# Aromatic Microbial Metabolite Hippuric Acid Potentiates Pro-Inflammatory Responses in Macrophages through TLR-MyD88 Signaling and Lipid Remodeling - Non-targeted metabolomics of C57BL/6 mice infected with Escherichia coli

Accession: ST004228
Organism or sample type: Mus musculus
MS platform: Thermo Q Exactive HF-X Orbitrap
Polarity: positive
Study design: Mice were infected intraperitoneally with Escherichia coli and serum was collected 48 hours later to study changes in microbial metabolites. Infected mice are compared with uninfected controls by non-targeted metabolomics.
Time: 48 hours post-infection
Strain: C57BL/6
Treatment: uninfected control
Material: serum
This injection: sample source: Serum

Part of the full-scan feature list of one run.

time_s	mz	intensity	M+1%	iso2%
373	118.087	8.5e8	-	-
373	104.071	2.8e7	-	-
373	194.085	1.3e7	-	-
373	171.113	1.3e7	-	-
374	132.102	3.9e8	-	-
374	205.127	6.9e7	-	-
376	130.087	1.2e7	-	-
377	212.096	1.5e8	-	-
377	137.046	1.2e7	-	-
377	114.092	8.1e6	-	-
378	86.097	6.5e7	-	-
378	92.110	1.0e7	-	-
379	61.040	2.6e7	1	-
380	204.124	3.0e8	-	-
380	86.097	8.7e7	-	-
380	139.119	5.5e7	-	-
380	104.071	3.2e7	-	-
382	118.087	3.8e8	5	-
382	212.096	1.8e8	-	-
384	104.071	3.3e7	-	-
384	61.040	1.7e7	-	-
386	86.097	9.6e7	6	-
386	139.119	6.5e7	-	-
387	132.102	4.3e8	6	-
387	104.071	3.7e7	-	-
387	92.111	1.6e7	-	-
391	139.119	6.4e7	-	-
391	133.106	2.3e7	-	-
392	133.032	1.9e7	-	-
392	194.085	1.8e7	8	-
392	119.090	1.1e7	-	-
393	150.059	1.3e8	-	-
393	86.097	9.3e7	-	-
393	248.150	2.2e7	10	-
393	171.113	1.7e7	-	-
394	61.040	1.6e7	-	-
394	149.024	9.3e6	-	-
395	138.055	5.4e7	7	-
396	104.071	4.0e7	-	-
396	133.032	3.7e7	-	-
397	194.085	1.8e7	-	-
397	104.053	1.1e7	-	-
398	133.032	3.9e7	-	-
401	104.071	5.5e7	-	-
401	214.091	9.4e6	-	-
402	133.032	5.0e7	5	-
402	149.024	8.6e6	-	-
403	150.059	3.4e8	0	5
403	156.072	6.5e7	-	-
403	104.071	6.4e7	-	-
403	61.040	2.1e7	1	-
403	151.062	1.9e7	6	5
403	194.085	1.8e7	-	-
403	104.053	1.4e7	5	4
406	61.040	2.3e7	1	-
407	204.124	2.7e7	-	-
407	114.092	8.3e6	-	-
407	138.049	8.2e6	-	-
409	112.051	2.7e7	-	-
409	244.093	1.7e7	-	-
410	205.098	3.4e7	-	-
411	150.059	2.4e8	-	-
412	61.040	1.2e7	-	-
413	104.071	2.0e8	5	-
413	204.124	3.3e7	-	-
413	149.024	8.7e6	9	-
414	112.051	4.1e7	4	-
414	244.093	2.9e7	10	1
415	104.071	2.0e8	5	-
415	190.108	8.3e6	8	-
416	146.060	9.3e6	-	-
418	118.087	4.0e7	-	-
418	194.085	1.6e7	-	-
419	496.341	9.1e6	-	-
420	214.091	9.4e6	-	-
420	261.145	7.5e6	13	-
421	205.098	3.0e8	13	-
421	188.071	2.6e8	-	-
422	159.092	9.3e6	9	-
423	409.188	1.7e7	22	4
423	144.081	8.5e6	10	-
424	188.071	2.6e8	12	1
424	146.060	1.6e7	9	-
425	205.098	3.2e8	-	-
425	130.087	2.1e7	-	-
425	148.097	1.4e7	6	-
425	149.024	8.5e6	-	-
425	118.065	7.8e6	8	-
427	171.113	1.3e7	-	-
428	72.081	1.1e7	-	-
430	227.080	9.4e6	11	-
431	212.096	2.4e8	8	4
432	130.087	5.4e7	6	-
433	118.087	3.2e8	-	-
433	116.071	3.3e7	-	-
434	122.085	8.3e6	-	-
435	118.086	4.1e8	-	-
437	104.071	3.2e7	-	-
438	118.087	4.1e8	-	-
438	130.087	4.2e7	-	-
439	116.071	4.3e8	-	-
439	72.081	3.6e7	4	-
439	124.100	2.8e7	-	-
440	122.085	9.7e7	-	-
441	119.090	2.4e7	2	-
442	70.065	1.7e7	4	-
443	117.074	5.4e7	8	-
444	122.085	1.7e8	-	-
444	133.061	7.2e7	4	1
444	115.051	2.5e7	1	-
444	116.073	1.5e7	-	-
447	116.071	9.2e8	0	-
447	204.124	2.3e7	-	-
447	104.071	1.7e7	-	-
448	122.085	1.7e8	-	-
448	117.074	5.4e7	2	-
449	116.068	7.8e6	-	-
452	116.071	4.8e8	-	-
453	171.169	3.5e7	-	-
455	162.113	1.8e8	12	-
455	130.159	9.2e6	8	-
458	162.113	8.9e8	2	-
458	171.169	3.2e8	-	-
459	169.036	1.1e7	-	-
460	170.093	3.7e7	8	-
462	172.173	4.9e7	3	-
462	189.124	2.3e7	9	-
462	162.109	1.6e7	-	-
464	146.118	2.0e7	-	-
465	162.113	2.2e9	8	1
465	171.169	8.4e8	7	1
466	104.071	3.2e7	-	-
467	162.116	1.8e7	8	72
468	146.118	6.1e7	-	-
468	161.137	2.3e7	4	4
469	136.076	2.3e7	-	-
469	192.109	1.6e7	-	-
469	183.085	1.4e7	-	-
471	160.134	3.1e8	0	-
471	163.116	1.1e8	-	-
471	161.137	2.5e7	3	-
471	194.085	1.2e7	-	-
471	91.055	7.5e6	10	-
472	146.118	7.9e7	8	1
472	123.044	2.4e7	6	-
472	161.093	2.2e7	9	-
474	182.082	3.2e8	10	1
474	136.076	5.4e7	8	-
474	165.055	4.8e7	10	-
474	161.137	2.6e7	3	-
474	166.054	9.4e6	-	-
474	153.159	8.5e6	6	-
475	104.071	5.2e7	-	-
475	192.109	5.0e7	-	-
475	194.085	1.3e7	-	-
475	119.050	1.2e7	7	-
475	147.044	1.0e7	9	-
478	104.071	6.9e7	-	-
478	166.054	2.6e7	5	4
479	118.087	1.6e7	-	-
480	149.024	9.5e6	-	-
481	114.092	8.1e6	-	-
483	118.087	1.6e7	-	-
484	104.071	7.4e7	5	-
484	122.081	2.2e7	4	-
485	259.093	1.1e7	9	-
486	175.108	1.3e8	7	1
486	104.071	7.6e7	4	-
486	122.082	2.2e7	4	-
486	229.119	1.8e7	10	1
488	104.071	6.1e7	5	-
489	198.098	1.8e7	-	-
489	118.087	9.5e6	-	-
489	176.111	9.4e6	3	-
501	180.087	8.7e6	-	-
505	203.053	3.6e7	6	1
505	386.147	9.2e6	13	3
507	120.066	1.2e8	-	-
507	198.098	7.1e7	6	1
507	104.071	4.0e7	-	-
507	126.022	2.3e7	-	-
507	180.087	1.5e7	7	1
507	102.055	1.2e7	-	-
507	134.082	7.9e6	4	-
510	102.055	4.8e7	-	-
510	125.076	1.9e7	-	-
512	121.069	2.3e7	2	-
513	120.066	4.7e8	5	1
513	126.022	2.6e8	-	-
513	74.060	1.6e7	3	-
514	102.055	4.8e7	4	-
514	125.076	3.0e7	-	-
515	120.066	4.7e8	5	-
515	126.022	4.4e8	0	5
516	132.066	7.9e6	-	-
518	251.037	3.5e7	4	10
518	104.107	3.0e7	-	-
518	143.049	2.1e7	-	-
518	127.026	9.4e6	-	-
518	258.120	8.7e6	-	-
520	258.111	1.6e9	9	1
520	126.022	4.5e8	0	5
520	132.077	8.9e7	-	-
520	132.066	7.2e7	-	-
520	64.527	1.2e7	-	-
520	184.074	8.5e6	4	-
521	104.071	2.1e7	-	-
522	64.527	1.6e7	-	-
524	90.055	9.1e7	-	-
524	309.130	1.0e7	11	-
524	86.060	8.4e6	-	-
525	132.067	1.4e8	4	-
525	133.080	1.2e8	-	-
525	230.096	5.4e7	9	4
525	186.106	8.0e6	-	-
526	90.055	2.1e8	3	-
528	132.074	2.3e7	-	-
528	132.089	1.1e7	-	-
529	270.119	1.2e7	10	-
530	132.077	3.8e9	0	-
530	133.074	4.4e7	5	-
530	94.062	7.9e6	-	-
531	263.147	1.2e7	8	-
531	114.067	1.2e7	-	-
532	90.055	2.2e8	-	-
533	132.077	3.6e9	5	1
533	110.027	1.3e7	-	-
534	203.053	2.0e7	6	-
535	110.027	2.0e7	-	-
537	132.077	1.5e9	-	-
537	104.071	2.0e7	-	-
537	129.066	2.0e7	5	-
538	84.045	2.2e7	-	-
539	194.085	7.7e6	-	-
540	131.054	1.6e7	-	-
543	130.050	7.2e8	7	-
543	148.074	1.6e7	-	-
543	147.073	1.3e7	-	-
543	102.055	8.9e6	-	-
546	130.050	9.6e8	0	1
546	84.045	2.1e8	-	-
546	171.077	1.2e7	-	-
546	169.059	1.1e7	8	-
547	147.077	2.5e9	0	1
547	148.080	1.5e8	2	1
547	101.071	2.2e7	4	-
548	293.146	1.2e7	12	-
548	102.055	1.1e7	6	-
548	130.048	8.0e6	-	-
549	147.077	2.2e9	0	-
549	84.045	2.0e8	5	-
549	131.054	5.2e7	2	-
550	130.053	9.6e6	-	-
551	158.154	1.1e7	10	-
552	148.061	6.7e7	5	1
552	102.055	1.0e7	-	-
552	133.061	9.8e6	-	-
552	190.119	7.7e6	8	-
553	154.075	1.0e7	-	-
555	149.024	8.9e6	11	-
556	133.061	7.7e7	-	-
557	130.050	2.2e8	-	-
557	104.071	1.8e7	-	-
557	90.055	7.7e6	3	-
559	118.087	8.9e6	5	1
560	133.061	7.8e7	4	-
560	162.076	3.0e7	-	-
560	158.154	8.3e6	-	-
560	194.085	8.3e6	-	-
562	149.024	9.5e6	-	-
562	76.040	8.8e6	-	-
562	114.092	7.6e6	-	-
564	162.077	3.8e7	5	1
565	184.074	3.6e7	5	-
566	106.050	7.7e7	-	-
566	194.085	9.3e6	-	-
567	212.096	1.4e8	7	4
567	106.050	1.0e8	4	1
567	104.071	2.1e7	-	-
567	227.114	1.7e7	8	-
568	118.061	3.0e7	-	-
569	106.050	1.2e8	0	1
569	76.040	3.6e7	2	-
569	110.057	1.1e7	-	-
573	118.061	4.8e7	3	-
574	176.103	5.1e8	8	-
574	159.077	1.9e8	7	-
574	113.071	2.6e7	-	-
574	276.120	2.4e7	12	-
574	147.077	2.3e7	-	-
574	134.045	1.0e7	5	-
576	118.061	2.6e7	-	-
576	194.085	8.7e6	-	-
577	176.103	6.7e8	6	1
577	159.077	2.6e8	7	1
577	113.071	3.7e7	5	-
577	276.120	3.3e7	8	-
577	351.199	1.2e7	12	-
577	116.071	1.1e7	4	-
577	149.024	9.6e6	-	-
577	205.082	7.9e6	8	-
577	198.085	7.7e6	7	-
578	177.107	4.6e7	2	1
578	177.101	7.5e6	5	-
583	177.107	2.4e7	-	-
583	104.071	1.7e7	-	-
586	176.067	8.0e6	4	-
588	147.077	1.9e7	-	-
589	104.071	2.3e7	-	-
591	104.071	2.5e7	-	-
591	235.093	1.6e7	9	1
591	130.050	7.9e6	-	-
593	212.096	8.2e7	-	-
593	241.032	2.9e7	7	9
593	249.046	9.6e6	-	-
595	104.071	2.7e7	4	-
595	122.082	9.0e6	4	1
596	194.085	7.5e6	-	-
597	104.071	2.5e7	5	-
601	122.082	8.2e6	-	-
608	427.096	1.3e7	13	8
609	212.096	8.8e7	-	-
627	104.071	1.7e7	-	-
629	104.071	1.8e7	-	-
634	122.082	8.3e6	-	-
636	104.071	1.9e7	-	-
636	149.024	8.3e6	-	-
645	104.071	1.9e7	-	-
653	104.071	2.1e7	-	-
653	122.082	8.2e6	-	-
656	104.071	2.1e7	-	-
656	307.084	9.0e6	20	-
659	304.162	1.1e7	10	-
660	176.972	2.0e7	-	-
660	193.998	1.0e7	-	-
664	194.085	7.6e6	-	-
668	212.096	9.7e7	-	-
668	104.107	1.4e7	-	-
669	210.061	4.1e7	6	1
669	113.164	2.2e7	11	-
669	135.102	7.8e6	-	-
673	176.972	1.3e8	0	1
673	193.998	6.4e7	1	-
674	352.936	3.7e7	2	-
674	149.024	8.6e6	-	-
676	113.164	3.1e8	-	-
677	104.107	5.2e8	8	-
680	114.167	1.5e7	-	-
682	105.111	4.5e7	2	-
683	113.164	3.3e8	5	-
683	176.972	1.1e8	-	-
683	149.024	7.6e6	-	-
685	104.107	7.6e8	0	-
685	105.111	4.8e7	2	-
686	113.164	3.4e8	5	-
687	104.107	6.1e8	0	-
688	135.102	8.0e6	-	-
689	149.024	8.4e6	-	-
701	114.092	7.5e6	-	-
709	193.998	3.6e7	-	-
712	104.071	1.2e7	-	-
723	203.151	3.4e7	8	1
724	135.102	8.3e6	-	-
725	62.060	1.2e7	2	-
730	62.060	1.1e7	-	-
733	170.093	1.1e7	-	-
740	189.160	2.8e7	9	1
740	104.071	1.2e7	-	-
742	135.102	8.4e6	-	-
748	135.102	8.3e6	-	-
754	104.071	1.1e7	-	-
756	156.077	7.9e6	-	-
758	104.071	1.2e7	-	-
761	170.093	2.3e7	-	-
761	133.097	8.2e6	-	-
763	156.077	1.4e7	-	-
768	156.077	1.9e7	-	-
769	133.098	3.0e7	5	-
770	116.071	1.5e7	5	-
771	133.098	3.0e7	5	30
772	156.077	2.4e7	-	-
776	193.998	2.6e7	-	-
777	104.071	1.3e7	-	-
779	156.077	2.8e7	-	-
779	161.129	1.5e7	7	-
785	176.972	5.4e7	-	-
785	156.077	3.4e7	-	-
788	193.998	2.5e7	-	-
788	137.071	7.9e6	-	-
791	156.077	3.9e7	7	-
795	176.972	5.4e7	-	-
796	170.093	1.1e7	-	-
796	110.072	7.9e6	-	-
797	156.077	4.5e7	7	-
803	156.077	5.7e7	8	-
805	147.113	1.9e7	-	-
805	104.071	1.3e7	-	-
808	110.072	1.3e7	5	-
808	135.102	8.8e6	-	-
809	84.081	1.1e7	-	-
